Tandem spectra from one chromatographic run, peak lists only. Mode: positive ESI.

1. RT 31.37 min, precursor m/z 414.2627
Product m/z,rel. int.
97.0906,0.03
109.0423,0.04
215.9848,0.16
217.1086,0.03
301.2406,0.04
343.2819,0.03
395.3265,0.30
396.2416,0.81
397.2627,0.37
414.2657,1.00

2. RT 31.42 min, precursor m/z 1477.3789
Product m/z,rel. int.
1476.2760,0.97
1477.2781,1.00
1477.6796,0.01

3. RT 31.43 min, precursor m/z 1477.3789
Product m/z,rel. int.
1417.6653,0.21
1459.0472,1.00
1459.6952,0.47
1460.4011,0.28

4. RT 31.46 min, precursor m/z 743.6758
Product m/z,rel. int.
667.6790,0.78
674.3931,0.12
675.4667,0.06
685.6800,1.00
724.9038,0.03
725.6854,0.15
726.5607,0.04

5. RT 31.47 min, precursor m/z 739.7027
Product m/z,rel. int.
608.7502,0.04
663.7247,0.04
681.6727,1.00
682.4370,0.03

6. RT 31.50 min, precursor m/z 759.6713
Product m/z,rel. int.
665.6097,0.33
683.6221,0.45
701.5995,1.00
702.4271,0.03

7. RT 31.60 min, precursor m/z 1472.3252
Product m/z,rel. int.
987.6133,0.03
1029.2258,0.03
1043.6748,0.04
1075.8853,0.04
1176.8037,0.03
1186.1465,0.03
1188.2823,0.03
1200.0862,0.06
1203.8722,0.03
1214.0239,0.04
1218.0552,0.03
1236.1913,0.04
1311.2106,0.04
1312.3181,0.05
1391.1772,0.03
1405.7560,0.03
1406.3712,0.03
1415.1205,0.06
1416.1149,0.03
1425.5918,0.05
1428.5586,0.04
1429.3241,0.04
1437.5292,0.08
1454.3291,0.18
1455.1913,0.31
1456.0479,0.16
1457.1461,0.05
1472.3044,1.00

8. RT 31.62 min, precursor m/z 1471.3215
Product m/z,rel. int.
546.8094,0.11
761.8883,0.11
781.7316,0.15
1027.0592,0.11
1074.8599,0.14
1087.4601,0.15
1172.3433,0.10
1198.0389,0.09
1206.0028,0.09
1213.6414,0.10
1216.1908,0.11
1310.1343,0.10
1318.7203,0.10
1335.2856,0.13
1341.3612,0.18
1381.0802,0.10
1394.8882,0.11
1402.3279,0.09
1404.0798,0.09
1412.2557,0.13
1425.2606,0.11
1426.4089,0.16
1427.1079,0.14
1441.7766,0.10
1442.6801,0.15
1452.4120,0.21
1453.3036,1.00
1454.2139,0.28

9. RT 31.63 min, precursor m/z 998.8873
Product m/z,rel. int.
470.4692,0.04
510.5160,0.04
512.5123,0.05
528.5185,0.08
546.5030,0.05
944.9775,0.08
962.9691,0.28
980.9311,1.00
981.9532,0.08

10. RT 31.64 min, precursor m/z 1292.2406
Product m/z,rel. int.
551.6611,0.13
553.5970,0.20
555.6053,0.07
567.6653,0.05
569.5870,0.09
607.6085,0.07
609.5948,0.18
611.5811,0.15
627.6139,0.21
629.6163,0.11
643.5917,0.05
645.7043,0.23
647.6736,0.05
663.6396,0.09
665.6571,0.08
683.6885,0.15
685.7357,0.07
701.6398,0.31
703.7264,0.07
719.6556,0.30
721.6915,0.08
737.6753,0.55
1200.1791,0.21
1218.1951,0.35
1236.2726,0.06
1238.1644,0.06
1256.3168,0.25
1274.1975,1.00

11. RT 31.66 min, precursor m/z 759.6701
Product m/z,rel. int.
108.0501,0.04
121.1012,0.03
184.0708,0.06
355.2961,0.06
384.3252,1.00
401.3515,0.52
665.5972,0.10

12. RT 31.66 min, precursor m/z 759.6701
Product m/z,rel. int.
665.6595,0.30
683.6297,0.43
701.6378,1.00
702.3914,0.03

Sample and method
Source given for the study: soil microbial community
Acquired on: LTQ Orbitrap Velos Pro
Preparation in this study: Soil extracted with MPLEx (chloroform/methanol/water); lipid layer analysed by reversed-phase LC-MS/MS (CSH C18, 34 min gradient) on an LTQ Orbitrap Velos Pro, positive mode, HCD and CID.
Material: arid grassland soil
Method: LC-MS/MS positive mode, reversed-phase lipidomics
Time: 180 min after wet-up
Treatment: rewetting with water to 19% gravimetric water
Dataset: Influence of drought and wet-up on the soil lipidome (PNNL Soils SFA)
